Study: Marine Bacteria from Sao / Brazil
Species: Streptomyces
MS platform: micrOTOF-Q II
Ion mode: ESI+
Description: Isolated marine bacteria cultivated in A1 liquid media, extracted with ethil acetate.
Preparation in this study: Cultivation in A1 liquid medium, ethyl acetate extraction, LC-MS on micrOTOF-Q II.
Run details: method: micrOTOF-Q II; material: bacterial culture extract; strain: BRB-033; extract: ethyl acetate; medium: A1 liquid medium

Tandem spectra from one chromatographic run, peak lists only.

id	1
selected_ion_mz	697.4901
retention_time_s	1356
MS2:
296.154 : 4
297.147 : 9
313.186 : 38
314.172 : 42
315.176 : 5
331.196 : 100
332.201 : 20
367.292 : 22
495.352 : 12
496.350 : 6

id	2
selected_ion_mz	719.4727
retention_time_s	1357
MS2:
280.096 : 1
289.239 : 2
295.685 : 1
313.224 : 1
316.115 : 3
317.215 : 1
319.209 : 1
336.151 : 3
353.227 : 2
354.175 : 1
389.281 : 4
399.184 : 2
403.277 : 7
407.283 : 3
414.293 : 1
431.261 : 2
463.207 : 1
464.216 : 1
472.328 : 2
489.341 : 9
490.341 : 2
510.253 : 2
511.259 : 1
517.338 : 1
535.352 : 4
536.361 : 2
579.534 : 4
580.537 : 2
602.376 : 1
663.407 : 1
667.336 : 1
701.463 : 2
702.452 : 2
717.346 : 2
717.552 : 1
719.463 : 100

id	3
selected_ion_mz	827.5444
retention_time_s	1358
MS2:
125.106 : 9
328.176 : 9
349.115 : 10
353.141 : 9
360.255 : 11
364.239 : 9
365.199 : 11
378.262 : 9
391.108 : 10
393.292 : 12
397.296 : 9
401.129 : 9
403.279 : 14
420.185 : 9
421.218 : 10
424.203 : 11
425.256 : 100
426.275 : 28
427.271 : 40
443.452 : 9
444.150 : 10
455.291 : 11
456.280 : 10
464.321 : 11
466.276 : 22
467.276 : 13
478.162 : 9
483.221 : 19
521.462 : 10
542.159 : 12
542.353 : 16
584.173 : 9
631.679 : 13
635.445 : 9
765.328 : 9
775.200 : 9

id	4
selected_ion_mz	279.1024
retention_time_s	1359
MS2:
79.048 : 16
103.050 : 12
105.030 : 100
106.030 : 16
106.067 : 14
109.098 : 34
110.058 : 16
116.055 : 17
121.021 : 6
123.109 : 14
126.894 : 5
132.037 : 13
145.019 : 13
149.023 : 11
152.064 : 100
153.064 : 25
157.101 : 17
165.071 : 37
166.075 : 28
167.087 : 15
168.113 : 17
168.932 : 9
176.059 : 13
177.069 : 9
178.070 : 34
179.082 : 41
223.076 : 11
224.076 : 24
233.052 : 9
249.047 : 24
250.080 : 7
251.082 : 18
252.059 : 10
261.123 : 12
264.175 : 12
277.150 : 5

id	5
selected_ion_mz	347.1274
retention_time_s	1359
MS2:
93.067 : 7
95.077 : 11
127.044 : 9
133.062 : 10
213.119 : 13
247.104 : 6
263.974 : 10
268.112 : 15
275.190 : 7
277.208 : 7
279.187 : 9
282.116 : 10
283.200 : 9
286.830 : 5
289.228 : 8
289.929 : 6
290.174 : 9
292.185 : 9
302.309 : 8
305.207 : 11
307.239 : 10
308.176 : 7
309.188 : 10
312.129 : 8
317.198 : 8
318.177 : 11
327.083 : 11
329.699 : 4
330.202 : 10
339.951 : 8
345.242 : 14
347.126 : 100

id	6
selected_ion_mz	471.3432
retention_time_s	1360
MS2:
89.057 : 45
98.987 : 30
105.070 : 38
107.083 : 22
113.059 : 37
130.031 : 27
133.104 : 24
250.099 : 38
256.141 : 32
265.158 : 22
289.227 : 29
295.181 : 22
297.171 : 23
299.261 : 50
300.299 : 27
302.167 : 24
304.123 : 24
309.179 : 64
333.203 : 33
335.196 : 26
340.231 : 23
344.131 : 24
347.125 : 66
362.212 : 42
371.247 : 26
373.274 : 22
403.298 : 29
415.245 : 66
416.273 : 36
422.286 : 23
435.313 : 31
444.178 : 30
456.337 : 24
459.274 : 44
460.283 : 26
469.258 : 100

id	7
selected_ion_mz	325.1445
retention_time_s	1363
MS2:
91.047 : 8
95.081 : 14
105.036 : 100
107.080 : 29
109.106 : 7
109.149 : 9
115.053 : 11
117.029 : 9
119.067 : 7
130.038 : 10
152.065 : 33
159.066 : 11
165.073 : 8
166.070 : 13
167.093 : 9
169.073 : 19
177.070 : 7
178.075 : 13
223.078 : 6
251.071 : 50
265.147 : 7
277.178 : 13
279.095 : 40
280.109 : 17
281.219 : 9
291.211 : 18
292.087 : 11
293.125 : 10
293.192 : 9
295.185 : 8
297.158 : 7
305.116 : 14
305.222 : 8
307.178 : 14
308.302 : 16
309.247 : 6

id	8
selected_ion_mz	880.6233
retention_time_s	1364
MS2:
98.087 : 53
109.108 : 50
121.097 : 35
133.065 : 39
289.223 : 36
294.092 : 41
318.226 : 35
319.278 : 44
332.176 : 40
344.134 : 50
393.070 : 41
403.302 : 77
405.290 : 43
425.259 : 100
426.253 : 69
441.263 : 35
457.174 : 37
466.312 : 67
469.245 : 48
476.263 : 42
479.270 : 55
480.308 : 54
481.217 : 62
495.215 : 51
501.310 : 58
508.162 : 37
521.291 : 64
545.288 : 41
556.394 : 67
575.383 : 48
626.372 : 38
723.475 : 44
827.556 : 38
863.592 : 51
865.632 : 78
867.772 : 50

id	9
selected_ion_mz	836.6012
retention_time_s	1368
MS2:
117.085 : 4
133.092 : 3
263.170 : 3
265.155 : 3
273.247 : 3
275.262 : 3
284.182 : 3
291.138 : 3
297.253 : 3
319.249 : 4
353.243 : 3
357.242 : 5
399.136 : 3
401.303 : 3
414.263 : 4
425.238 : 3
431.312 : 3
433.464 : 3
439.254 : 4
441.259 : 3
513.295 : 3
547.177 : 3
549.332 : 4
550.340 : 3
583.257 : 3
600.434 : 3
612.263 : 3
654.417 : 3
662.427 : 3
720.305 : 3
819.575 : 9
820.564 : 24
821.584 : 5
822.569 : 5
826.039 : 3
836.592 : 100

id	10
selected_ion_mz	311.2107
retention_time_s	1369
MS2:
46.969 : 3
77.045 : 2
95.081 : 3
102.090 : 9
103.093 : 4
105.063 : 3
113.959 : 1
116.961 : 3
119.078 : 1
121.099 : 2
123.117 : 3
133.098 : 3
137.077 : 3
154.061 : 3
155.838 : 2
254.106 : 3
256.074 : 3
259.175 : 2
266.160 : 3
274.155 : 3
276.114 : 1
276.233 : 3
277.208 : 3
278.231 : 4
279.230 : 8
281.104 : 2
291.247 : 3
292.157 : 2
293.152 : 3
293.230 : 2
294.191 : 3
295.229 : 4
296.144 : 3
297.895 : 1
309.225 : 3
311.210 : 100

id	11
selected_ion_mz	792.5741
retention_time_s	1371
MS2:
109.102 : 1
133.081 : 2
309.181 : 2
310.201 : 1
328.276 : 1
351.191 : 1
353.226 : 1
363.165 : 1
387.118 : 1
397.243 : 1
399.298 : 1
402.322 : 1
410.128 : 1
418.152 : 1
441.261 : 1
442.268 : 1
464.290 : 1
467.363 : 1
503.327 : 1
506.316 : 1
538.392 : 1
549.325 : 1
600.405 : 1
605.553 : 11
606.554 : 3
618.376 : 1
635.376 : 2
636.392 : 3
637.406 : 1
644.860 : 2
700.037 : 1
775.533 : 16
775.821 : 2
776.542 : 15
777.547 : 4
792.563 : 100

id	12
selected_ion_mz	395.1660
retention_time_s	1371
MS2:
105.067 : 25
110.100 : 36
111.021 : 42
111.075 : 26
117.065 : 29
121.053 : 25
140.094 : 26
158.087 : 19
265.175 : 17
275.167 : 23
277.068 : 29
289.167 : 25
291.199 : 39
292.232 : 17
300.093 : 22
315.170 : 17
319.226 : 16
320.141 : 21
321.263 : 18
325.238 : 25
326.165 : 16
326.996 : 22
333.203 : 30
336.895 : 17
341.234 : 17
342.285 : 22
343.261 : 19
344.295 : 20
355.158 : 21
360.231 : 17
361.275 : 39
362.199 : 17
376.293 : 22
377.315 : 21
379.300 : 56
393.271 : 100

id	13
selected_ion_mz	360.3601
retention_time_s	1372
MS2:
91.052 : 9
92.053 : 3
97.056 : 3
104.088 : 2
105.065 : 2
106.077 : 6
108.064 : 2
109.097 : 4
124.037 : 2
154.080 : 2
157.059 : 3
261.099 : 3
265.114 : 3
266.231 : 2
268.296 : 10
285.159 : 3
287.247 : 3
289.119 : 3
290.137 : 2
292.191 : 2
293.128 : 2
295.077 : 3
297.182 : 3
304.149 : 2
312.228 : 2
316.171 : 2
318.215 : 3
319.228 : 3
320.077 : 2
325.228 : 2
327.223 : 3
332.229 : 2
341.179 : 4
343.223 : 3
358.334 : 5
360.362 : 100

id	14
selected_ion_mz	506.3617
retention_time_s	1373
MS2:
115.071 : 4
130.158 : 67
133.100 : 5
255.245 : 100
262.232 : 5
351.206 : 5
353.242 : 7
371.216 : 5
383.209 : 4
415.254 : 16
463.225 : 4

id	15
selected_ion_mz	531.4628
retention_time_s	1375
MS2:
277.224 : 100
278.227 : 14
318.250 : 14

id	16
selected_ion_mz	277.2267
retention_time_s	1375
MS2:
91.053 : 100
109.101 : 58
139.077 : 49
182.951 : 30
211.191 : 38
258.060 : 45
261.193 : 38
263.234 : 9

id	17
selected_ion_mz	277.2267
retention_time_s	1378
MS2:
103.064 : 5
125.116 : 6
260.159 : 6
277.226 : 100

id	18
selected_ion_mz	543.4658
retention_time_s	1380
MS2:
130.157 : 100
131.161 : 11
255.242 : 100
256.244 : 16
289.231 : 59
290.229 : 13
291.199 : 13
313.209 : 6
329.161 : 6
362.160 : 4

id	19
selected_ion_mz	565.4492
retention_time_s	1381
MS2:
255.244 : 5
277.225 : 9
311.210 : 100
312.214 : 15
352.236 : 21
546.198 : 6
547.190 : 7
548.194 : 9

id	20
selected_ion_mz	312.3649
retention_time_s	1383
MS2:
94.069 : 1
95.080 : 1
96.082 : 1
102.091 : 1
103.047 : 1
105.064 : 1
107.082 : 1
109.103 : 2
111.020 : 1
121.103 : 1
123.121 : 1
126.124 : 1
186.987 : 1
230.955 : 1
268.089 : 1
269.106 : 1
275.189 : 1
277.201 : 1
279.071 : 1
279.230 : 3
281.173 : 1
282.113 : 1
283.183 : 1
294.259 : 1
295.895 : 1
296.333 : 1
310.711 : 1
312.361 : 100

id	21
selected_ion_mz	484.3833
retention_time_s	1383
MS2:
105.073 : 15
107.075 : 12
130.062 : 12
130.155 : 13
143.134 : 11
204.220 : 11
254.149 : 11
256.233 : 13
260.128 : 13
277.205 : 12
302.207 : 11
308.100 : 11
309.188 : 12
311.201 : 12
319.185 : 19
324.130 : 12
325.150 : 15
327.200 : 100
341.159 : 10
343.296 : 10
347.137 : 36
348.128 : 28
351.208 : 11
366.208 : 11
367.229 : 13
369.273 : 22
381.151 : 11
395.310 : 12
406.253 : 11
429.251 : 13
430.279 : 11
432.306 : 11
437.219 : 21
449.286 : 11
467.373 : 31
482.272 : 14

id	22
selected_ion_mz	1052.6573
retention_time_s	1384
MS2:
300.797 : 3
310.193 : 3
313.249 : 4
322.161 : 3
325.106 : 3
335.903 : 3
343.212 : 3
365.204 : 6
366.215 : 3
379.222 : 3
388.164 : 5
395.194 : 3
398.332 : 3
412.301 : 3
427.260 : 3
436.170 : 3
436.396 : 3
468.158 : 3
476.209 : 3
505.294 : 3
506.298 : 4
511.172 : 3
529.249 : 3
534.458 : 3
570.185 : 3
579.177 : 3
605.044 : 3
621.366 : 3
622.277 : 3
651.253 : 3
709.459 : 4
713.372 : 3
725.237 : 3
731.432 : 5
732.448 : 3
1052.649 : 100

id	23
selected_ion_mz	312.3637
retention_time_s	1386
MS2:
109.100 : 1
279.234 : 1
312.362 : 100

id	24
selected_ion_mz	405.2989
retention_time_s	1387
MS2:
105.062 : 21
107.078 : 27
120.083 : 8
132.081 : 9
264.016 : 7
291.244 : 100
300.131 : 7
307.139 : 8
310.248 : 8
317.967 : 8
318.156 : 6
319.251 : 9
321.324 : 6
326.163 : 7
327.200 : 6
337.251 : 65
338.253 : 12
341.253 : 6
348.265 : 7
349.149 : 6
353.249 : 6
355.262 : 42
356.266 : 13
357.258 : 7
359.172 : 8
368.293 : 6
369.279 : 47
370.279 : 27
371.302 : 7
386.278 : 6
387.281 : 17
400.101 : 8
403.202 : 7
403.316 : 12
403.418 : 7
405.295 : 17

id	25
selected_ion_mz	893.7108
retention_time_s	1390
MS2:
291.242 : 6
313.224 : 88
314.232 : 82
315.233 : 16
354.247 : 37
355.256 : 37
356.262 : 14
603.471 : 41
604.470 : 100
605.472 : 72
606.462 : 10

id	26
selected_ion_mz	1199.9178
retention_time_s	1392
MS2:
329.199 : 100
330.203 : 19
331.199 : 9
335.208 : 6
619.437 : 82
620.441 : 29
621.435 : 10
909.670 : 8

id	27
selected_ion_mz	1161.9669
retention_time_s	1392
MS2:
291.245 : 98
292.249 : 19
581.482 : 100
582.485 : 34
583.487 : 7
871.720 : 5

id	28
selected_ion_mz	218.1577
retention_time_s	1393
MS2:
49.596 : 8
91.051 : 100
92.536 : 6
136.069 : 22
139.489 : 12
153.066 : 24

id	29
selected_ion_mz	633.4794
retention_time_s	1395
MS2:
91.050 : 6
136.075 : 36
137.078 : 4
291.244 : 71
292.246 : 13
313.223 : 6
343.238 : 100
344.241 : 26

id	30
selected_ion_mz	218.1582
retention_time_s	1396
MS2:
91.048 : 100
92.050 : 7
95.078 : 16
100.108 : 16
120.045 : 19
132.039 : 4
136.091 : 10
137.087 : 16

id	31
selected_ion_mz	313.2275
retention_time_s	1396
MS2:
104.070 : 2
107.100 : 1
111.111 : 1
115.066 : 1
135.074 : 2
137.131 : 1
139.993 : 2
144.077 : 2
212.788 : 1
233.070 : 2
254.251 : 1
265.014 : 1
271.164 : 2
277.131 : 1
277.749 : 1
279.243 : 9
281.052 : 1
284.078 : 1
296.066 : 2
296.212 : 2
296.318 : 2
298.269 : 2
310.676 : 1
310.820 : 2
311.171 : 3
313.225 : 100

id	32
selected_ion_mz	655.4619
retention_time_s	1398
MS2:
291.246 : 9
313.224 : 12
354.252 : 5
365.218 : 100
366.221 : 20
367.215 : 6
406.243 : 5

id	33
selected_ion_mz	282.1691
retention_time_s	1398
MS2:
105.061 : 18
156.136 : 34
237.827 : 8
265.207 : 17
268.123 : 13
282.165 : 100

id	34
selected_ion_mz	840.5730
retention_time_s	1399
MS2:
137.062 : 19
161.117 : 18
165.093 : 25
277.222 : 17
278.217 : 24
291.237 : 55
292.237 : 22
293.251 : 22
313.239 : 56
330.226 : 19
346.152 : 19
354.261 : 45
359.110 : 16
365.217 : 38
383.094 : 15
406.231 : 19
432.231 : 21
437.325 : 16
446.020 : 17
484.283 : 18
501.205 : 18
503.343 : 26
524.186 : 17
552.223 : 16
553.116 : 22
553.246 : 17
553.358 : 24
564.185 : 16
581.479 : 24
582.494 : 25
626.439 : 21
630.018 : 19
673.273 : 20
824.348 : 22
825.527 : 20
840.572 : 100

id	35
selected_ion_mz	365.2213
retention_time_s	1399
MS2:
98.088 : 6
103.034 : 8
107.111 : 7
114.059 : 6
121.075 : 7
151.998 : 7
263.116 : 4
275.099 : 4
278.178 : 7
283.126 : 5
287.127 : 5
289.284 : 7
291.245 : 54
292.241 : 11
293.242 : 7
294.083 : 5
305.236 : 5
310.251 : 5
313.306 : 5
319.158 : 5
322.237 : 5
322.945 : 6
323.118 : 5
331.239 : 4
332.099 : 6
332.228 : 4
333.247 : 4
343.279 : 4
346.266 : 4
347.248 : 6
348.133 : 7
348.292 : 6
349.270 : 5
362.278 : 6
363.211 : 13
365.219 : 100

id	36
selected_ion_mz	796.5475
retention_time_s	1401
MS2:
109.094 : 3
121.076 : 3
277.207 : 7
278.208 : 3
283.171 : 3
291.232 : 3
297.187 : 3
339.149 : 3
355.273 : 3
365.112 : 3
365.202 : 4
370.270 : 3
379.930 : 3
383.262 : 3
384.203 : 3
388.287 : 4
392.146 : 3
397.242 : 3
406.242 : 3
409.297 : 4
442.331 : 3
447.149 : 3
465.179 : 3
478.469 : 4
506.287 : 5
507.319 : 9
508.092 : 3
508.337 : 3
543.337 : 3
589.208 : 3
663.076 : 3
705.415 : 3
779.519 : 22
780.525 : 8
781.528 : 8
796.536 : 100

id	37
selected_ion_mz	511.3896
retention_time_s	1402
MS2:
120.076 : 22
122.089 : 22
133.089 : 39
282.165 : 24
283.171 : 31
291.240 : 100
299.160 : 24
307.233 : 22
313.120 : 23
313.217 : 53
315.134 : 24
319.191 : 21
327.191 : 20
332.214 : 19
333.144 : 19
355.139 : 27
357.208 : 19
360.172 : 20
365.223 : 22
371.241 : 38
375.207 : 47
377.237 : 23
387.273 : 20
395.347 : 23
397.032 : 20
402.187 : 19
447.275 : 21
457.305 : 20
461.200 : 19
475.230 : 29
476.245 : 24
476.388 : 21
481.217 : 26
495.414 : 33
509.342 : 54
511.382 : 21

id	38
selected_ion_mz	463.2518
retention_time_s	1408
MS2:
105.061 : 17
111.055 : 16
258.210 : 16
264.305 : 21
271.200 : 15
279.155 : 14
283.174 : 15
287.177 : 14
290.973 : 17
291.244 : 100
293.214 : 26
295.217 : 52
295.350 : 13
297.215 : 16
314.189 : 16
325.177 : 20
326.048 : 16
331.213 : 16
333.232 : 14
342.667 : 18
346.141 : 16
347.125 : 14
371.205 : 19
373.124 : 17
404.248 : 16
405.105 : 14
409.123 : 15
411.398 : 14
412.355 : 16
421.280 : 19
429.308 : 26
430.290 : 22
445.367 : 14
446.241 : 17
447.236 : 14
461.273 : 62

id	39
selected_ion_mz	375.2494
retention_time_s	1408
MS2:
95.083 : 2
105.030 : 4
107.068 : 2
109.093 : 2
142.091 : 2
144.080 : 2
198.863 : 2
264.131 : 3
265.088 : 2
285.114 : 2
287.195 : 1
291.254 : 2
292.033 : 2
292.275 : 2
293.234 : 1
293.327 : 2
315.205 : 2
317.184 : 2
320.262 : 2
325.174 : 2
329.191 : 2
330.215 : 2
331.203 : 4
333.143 : 2
335.267 : 2
336.099 : 2
338.281 : 2
341.255 : 2
355.287 : 2
356.288 : 3
358.339 : 2
359.244 : 2
361.275 : 2
373.231 : 2
373.357 : 2
375.248 : 100

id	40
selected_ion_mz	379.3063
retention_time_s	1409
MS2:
56.914 : 9
91.053 : 9
102.080 : 9
105.069 : 13
107.085 : 14
119.093 : 8
171.967 : 11
246.229 : 9
263.012 : 11
265.180 : 13
267.198 : 12
268.205 : 14
273.148 : 8
274.086 : 10
278.116 : 9
289.249 : 30
290.259 : 8
291.264 : 11
292.255 : 8
299.301 : 6
303.247 : 13
304.162 : 10
307.247 : 11
327.173 : 8
331.249 : 15
334.138 : 12
335.106 : 10
337.174 : 9
338.124 : 10
341.113 : 8
360.252 : 8
361.234 : 12
363.186 : 9
374.057 : 10
376.256 : 7
377.263 : 100
